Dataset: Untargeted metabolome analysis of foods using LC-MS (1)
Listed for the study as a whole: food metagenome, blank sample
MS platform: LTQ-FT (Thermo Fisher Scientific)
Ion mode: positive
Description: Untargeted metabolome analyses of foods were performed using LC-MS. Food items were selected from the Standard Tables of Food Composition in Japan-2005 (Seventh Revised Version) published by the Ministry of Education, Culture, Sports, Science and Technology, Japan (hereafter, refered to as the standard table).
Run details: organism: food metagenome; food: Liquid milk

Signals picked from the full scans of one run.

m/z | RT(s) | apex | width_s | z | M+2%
789.600 | 2599 | 6.2e4 | 17 | - | -
1112.202 | 2599 | 5.9e4 | 23 | - | -
878.158 | 2599 | 5.0e4 | 14 | - | -
1270.948 | 2599 | 4.2e4 | 21 | - | -
1097.445 | 2599 | 4.2e4 | 27 | - | -
723.967 | 2599 | 3.5e4 | 21 | - | -
890.866 | 2599 | 3.2e4 | 30 | - | -
1140.098 | 2599 | 3.0e4 | 8 | - | -
942.379 | 2599 | 2.9e4 | 18 | - | -
1177.849 | 2599 | 2.8e4 | 11 | - | -
552.395 | 2599 | 2.7e4 | 18 | - | -
682.050 | 2599 | 2.7e4 | 14 | - | -
809.512 | 2601 | 2.9e5 | 15 | - | -
809.603 | 2601 | 2.3e5 | 17 | - | -
790.415 | 2601 | 1.7e5 | 12 | 2 | -
790.666 | 2601 | 1.7e5 | 12 | - | -
1271.662 | 2601 | 1.7e5 | 19 | - | -
1271.804 | 2601 | 1.5e5 | 17 | - | -
1271.947 | 2601 | 1.3e5 | 12 | - | -
989.070 | 2601 | 1.2e5 | 12 | - | -
1113.081 | 2601 | 1.1e5 | 15 | - | -
742.052 | 2601 | 1.1e5 | 14 | 3 | -
790.164 | 2601 | 1.1e5 | 12 | 1 | -
809.875 | 2601 | 7.7e4 | 17 | - | -
1113.207 | 2601 | 7.3e4 | 19 | - | -
890.765 | 2601 | 7.2e4 | 19 | - | -
989.404 | 2601 | 6.8e4 | 17 | - | -
1240.657 | 2601 | 6.6e4 | 21 | - | -
988.958 | 2601 | 6.4e4 | 17 | 3 | -
1240.229 | 2601 | 6.4e4 | 15 | - | -
798.598 | 2601 | 6.3e4 | 16 | - | -
742.470 | 2601 | 5.1e4 | 13 | - | -
789.965 | 2601 | 5.1e4 | 19 | - | -
1240.943 | 2601 | 4.6e4 | 17 | - | -
798.778 | 2601 | 4.2e4 | 18 | - | -
798.323 | 2601 | 4.1e4 | 21 | - | -
741.804 | 2601 | 3.9e4 | 19 | - | -
1128.967 | 2601 | 3.9e4 | 10 | - | -
684.973 | 2601 | 3.7e4 | 11 | - | -
818.880 | 2601 | 3.0e4 | 15 | - | -
684.895 | 2601 | 3.0e4 | 19 | - | -
1345.686 | 2601 | 3.0e4 | 13 | - | -
912.279 | 2601 | 2.9e4 | 18 | - | -
1112.829 | 2603 | 3.1e5 | 13 | - | -
1112.704 | 2603 | 2.5e5 | 19 | - | -
809.785 | 2603 | 2.2e5 | 9 | - | -
809.694 | 2603 | 2.0e5 | 17 | - | -
890.263 | 2603 | 1.8e5 | 17 | - | -
1271.518 | 2603 | 1.7e5 | 19 | - | -
1271.375 | 2603 | 1.7e5 | 19 | - | -
809.239 | 2603 | 1.7e5 | 10 | - | -
890.463 | 2603 | 1.7e5 | 19 | - | -
890.364 | 2603 | 1.5e5 | 19 | - | -
890.163 | 2603 | 1.1e5 | 21 | - | -
1271.088 | 2603 | 1.1e5 | 13 | 1 | -
742.137 | 2603 | 1.1e5 | 14 | - | -
862.470 | 2603 | 1.0e5 | 18 | - | -
789.693 | 2603 | 9.6e4 | 10 | - | -
719.226 | 2603 | 9.5e4 | 18 | - | -
868.661 | 2603 | 9.3e4 | 19 | - | -
789.874 | 2603 | 8.9e4 | 15 | - | -
1085.451 | 2603 | 8.4e4 | 19 | - | -
742.304 | 2603 | 7.8e4 | 25 | - | -
685.126 | 2603 | 7.0e4 | 11 | - | -
790.055 | 2603 | 6.4e4 | 11 | - | -
690.490 | 2603 | 6.4e4 | 12 | - | -
718.559 | 2603 | 6.1e4 | 17 | 1 | -
868.457 | 2603 | 6.0e4 | 20 | - | -
1085.199 | 2603 | 5.3e4 | 13 | 2 | -
1085.326 | 2603 | 5.1e4 | 24 | 2 | -
809.967 | 2603 | 4.7e4 | 21 | 1 | -
1254.511 | 2603 | 4.6e4 | 23 | - | -
685.047 | 2603 | 4.6e4 | 23 | - | -
789.125 | 2603 | 4.6e4 | 12 | - | -
889.961 | 2603 | 4.2e4 | 20 | 1 | -
829.438 | 2603 | 4.1e4 | 10 | - | -
723.883 | 2603 | 3.7e4 | 12 | - | -
798.689 | 2603 | 3.6e4 | 15 | - | -
194.081 | 2603 | 3.5e4 | 19 | - | -
1253.788 | 2603 | 3.4e4 | 19 | 1 | -
829.344 | 2603 | 3.3e4 | 13 | - | -
685.357 | 2603 | 3.3e4 | 17 | - | -
1097.322 | 2603 | 3.1e4 | 23 | - | -
965.513 | 2603 | 3.0e4 | 15 | - | -
1053.219 | 2603 | 2.8e4 | 15 | 3 | -
682.217 | 2603 | 2.7e4 | 17 | - | -
900.872 | 2603 | 2.7e4 | 15 | - | -
809.330 | 2605 | 1.8e5 | 15 | - | -
718.894 | 2605 | 1.7e5 | 16 | - | -
789.782 | 2605 | 9.4e4 | 13 | - | -
1240.372 | 2605 | 8.7e4 | 17 | - | -
741.886 | 2605 | 6.8e4 | 19 | 3 | -
964.845 | 2605 | 6.8e4 | 9 | - | -
1085.575 | 2605 | 6.7e4 | 15 | - | -
868.360 | 2605 | 6.6e4 | 12 | 2 | -
810.408 | 2605 | 5.6e4 | 12 | - | -
964.957 | 2605 | 5.6e4 | 17 | 3 | -
685.279 | 2605 | 5.1e4 | 13 | - | -
1085.949 | 2605 | 5.0e4 | 17 | - | -
1240.086 | 2605 | 4.7e4 | 15 | 1 | -
